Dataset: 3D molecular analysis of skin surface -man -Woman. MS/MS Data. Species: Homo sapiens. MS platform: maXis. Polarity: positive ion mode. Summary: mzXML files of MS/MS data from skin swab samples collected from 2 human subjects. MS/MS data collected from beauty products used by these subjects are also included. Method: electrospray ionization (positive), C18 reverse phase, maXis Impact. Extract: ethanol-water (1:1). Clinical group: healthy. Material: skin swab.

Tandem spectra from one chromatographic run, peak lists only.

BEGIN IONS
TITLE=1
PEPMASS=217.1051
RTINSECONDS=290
217.106 100
125.046 28
161.098 28
176.094 24
195.996 24
183.781 23
187.123 23
179.040 22
206.111 21
158.837 20
206.037 17
215.133 12
END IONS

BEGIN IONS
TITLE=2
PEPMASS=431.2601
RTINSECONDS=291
413.244 100
310.384 97
188.101 86
114.978 84
415.240 79
429.187 72
135.043 71
249.063 70
233.115 68
372.284 67
191.137 66
218.941 66
133.084 64
256.187 62
END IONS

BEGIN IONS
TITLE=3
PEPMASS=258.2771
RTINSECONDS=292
258.278 100
149.080 12
234.753 12
152.887 9
242.787 9
146.124 8
214.209 8
256.246 7
206.961 7
200.229 7
146.095 7
253.020 6
245.234 6
218.077 6
END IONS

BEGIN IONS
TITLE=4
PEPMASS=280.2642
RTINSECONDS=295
280.264 100
278.187 67
161.103 48
186.046 48
137.093 40
149.026 40
250.264 36
97.065 36
261.974 35
145.014 34
123.091 33
195.164 33
251.216 33
127.075 31
END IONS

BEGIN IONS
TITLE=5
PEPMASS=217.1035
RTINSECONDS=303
217.106 100
193.096 25
130.071 24
109.100 23
173.085 23
184.072 22
187.092 21
98.990 20
119.086 20
194.067 20
174.991 18
97.967 18
168.976 17
176.932 17
END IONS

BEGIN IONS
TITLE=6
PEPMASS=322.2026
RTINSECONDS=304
140.039 100
273.155 44
250.145 40
265.137 38
260.886 36
204.068 35
152.072 33
213.162 33
128.064 33
169.023 33
209.165 33
161.093 32
264.235 30
86.887 30
END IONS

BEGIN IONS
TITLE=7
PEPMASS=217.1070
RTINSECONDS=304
217.103 100
215.253 21
105.072 19
133.101 17
174.988 14
112.952 13
104.006 10
END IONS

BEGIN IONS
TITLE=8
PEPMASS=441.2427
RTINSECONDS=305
441.248 100
237.152 26
283.295 19
328.107 19
382.223 19
296.204 18
99.040 18
238.195 18
216.100 18
271.162 16
423.281 16
424.174 16
184.105 16
274.155 16
END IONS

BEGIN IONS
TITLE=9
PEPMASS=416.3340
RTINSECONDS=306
414.357 100
199.172 71
413.706 56
283.127 54
292.220 48
413.367 48
395.241 46
159.081 44
119.083 39
184.116 39
315.160 38
341.187 37
375.218 36
414.297 36
END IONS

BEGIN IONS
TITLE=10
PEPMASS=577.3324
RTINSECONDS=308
575.320 100
577.334 75
386.898 45
424.240 41
574.519 39
415.473 39
266.161 37
388.246 36
215.142 35
265.159 35
378.041 35
568.323 35
309.141 35
533.203 34
END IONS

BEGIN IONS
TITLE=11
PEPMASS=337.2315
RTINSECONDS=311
335.217 100
335.186 62
108.051 48
123.080 47
284.106 43
318.110 43
313.202 42
201.246 41
303.107 41
179.109 40
320.125 39
291.194 38
308.994 35
320.991 34
END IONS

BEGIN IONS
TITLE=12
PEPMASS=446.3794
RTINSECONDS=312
446.378 100
444.362 33
444.726 31
311.237 25
320.147 25
443.360 25
335.193 24
101.062 23
259.131 23
431.216 22
177.080 22
337.199 22
367.651 22
219.027 21
END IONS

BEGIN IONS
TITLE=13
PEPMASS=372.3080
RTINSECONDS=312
372.311 100
313.215 81
254.251 44
253.213 30
141.932 21
163.155 18
284.257 18
159.076 17
198.128 16
317.227 16
355.260 16
206.054 16
253.128 16
314.221 16
END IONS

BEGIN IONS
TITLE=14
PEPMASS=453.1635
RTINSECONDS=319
453.168 100
446.024 17
188.104 14
451.279 13
274.162 12
190.077 11
174.153 11
331.045 11
174.071 11
371.223 10
131.177 10
153.094 10
109.119 10
297.215 10
END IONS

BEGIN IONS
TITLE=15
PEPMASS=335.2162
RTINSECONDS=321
335.217 100
333.201 16
331.004 11
175.964 11
303.117 11
151.836 10
219.099 10
333.151 10
280.148 10
185.119 10
306.031 9
271.099 9
125.037 8
267.159 8
END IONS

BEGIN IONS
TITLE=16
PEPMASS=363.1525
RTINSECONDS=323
363.156 100
361.136 63
135.087 37
321.669 37
262.222 37
248.234 34
175.076 33
269.111 32
335.699 31
167.106 30
136.925 28
273.118 28
339.887 28
361.198 26
END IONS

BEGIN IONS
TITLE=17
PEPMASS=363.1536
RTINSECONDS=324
344.314 100
261.143 32
264.181 30
360.236 30
222.094 29
309.302 29
342.651 29
312.122 28
360.992 27
361.366 27
155.053 26
229.109 25
325.241 25
324.125 25
END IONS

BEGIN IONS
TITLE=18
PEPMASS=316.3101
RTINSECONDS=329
314.326 100
269.271 68
281.243 42
108.853 31
148.110 30
255.237 30
299.170 30
272.070 29
230.757 28
292.200 27
313.826 27
262.238 26
253.254 26
304.216 25
END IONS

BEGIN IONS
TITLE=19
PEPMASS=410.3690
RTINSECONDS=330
410.369 100
99.951 62
98.058 54
133.064 50
143.108 49
197.118 49
298.118 48
335.189 47
161.133 46
188.087 45
338.332 43
367.149 43
339.847 42
356.687 42
END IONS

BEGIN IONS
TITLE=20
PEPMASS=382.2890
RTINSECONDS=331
382.291 100
380.279 26
238.155 21
247.110 20
338.110 19
367.189 19
235.097 18
200.091 18
250.056 18
261.108 18
280.278 17
283.154 17
257.050 17
215.081 16
END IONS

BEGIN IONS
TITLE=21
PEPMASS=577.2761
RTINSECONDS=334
311.125 100
312.127 43
577.282 38
369.144 30
301.836 29
557.304 28
263.180 26
105.070 26
311.212 25
365.228 25
505.169 24
167.134 24
245.143 23
266.145 23
END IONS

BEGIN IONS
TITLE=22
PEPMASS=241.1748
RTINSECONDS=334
239.160 100
223.169 70
211.132 65
169.012 61
205.198 59
200.149 55
196.046 52
207.138 51
182.005 49
132.138 45
151.109 43
141.096 41
177.096 35
END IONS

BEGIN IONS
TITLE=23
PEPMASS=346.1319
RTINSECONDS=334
323.118 100
326.315 78
344.130 75
305.108 70
94.065 57
309.109 52
280.958 51
194.930 49
343.138 47
329.265 40
165.126 39
268.097 37
302.023 36
136.924 34
END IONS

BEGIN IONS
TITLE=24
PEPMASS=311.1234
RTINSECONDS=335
311.126 100
142.938 35
309.137 20
296.291 17
139.125 16
293.157 15
151.111 14
183.145 14
137.108 13
171.023 13
269.271 13
282.270 12
138.108 11
268.263 11
END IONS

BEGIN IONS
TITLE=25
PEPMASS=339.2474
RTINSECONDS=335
337.105 100
339.249 63
317.183 28
299.169 28
300.186 26
299.174 25
281.159 20
172.217 18
182.040 17
308.679 16
280.268 15
337.378 15
323.123 15
227.132 14
END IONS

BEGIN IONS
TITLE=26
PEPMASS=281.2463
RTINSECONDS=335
195.086 100
279.080 94
137.130 89
99.046 84
122.003 84
125.135 79
150.032 79
88.904 78
189.044 78
136.079 76
245.241 76
279.123 76
96.082 73
175.149 67
END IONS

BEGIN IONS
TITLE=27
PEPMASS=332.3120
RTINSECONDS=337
332.312 100
138.148 24
314.305 22
315.299 19
277.135 18
115.096 18
148.939 17
330.306 17
219.171 17
225.040 17
102.091 15
280.725 15
134.092 15
257.251 15
END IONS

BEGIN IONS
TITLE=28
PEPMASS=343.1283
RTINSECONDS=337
343.133 100
305.108 29
300.177 27
300.203 19
325.201 19
152.991 17
192.038 17
327.196 13
327.258 13
281.165 13
264.236 12
259.246 12
282.281 12
309.277 12
END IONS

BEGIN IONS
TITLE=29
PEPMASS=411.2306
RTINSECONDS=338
411.235 100
409.287 13
409.218 12
166.078 10
369.148 9
227.180 8
105.070 8
408.332 8
281.142 7
343.129 7
393.252 7
403.713 7
196.177 7
295.187 7
END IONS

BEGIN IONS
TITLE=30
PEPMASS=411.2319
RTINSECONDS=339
411.235 100
162.011 14
409.245 13
122.062 12
409.210 10
394.272 10
369.155 10
272.967 10
388.105 10
217.143 9
214.914 9
232.104 9
330.339 9
204.802 9
END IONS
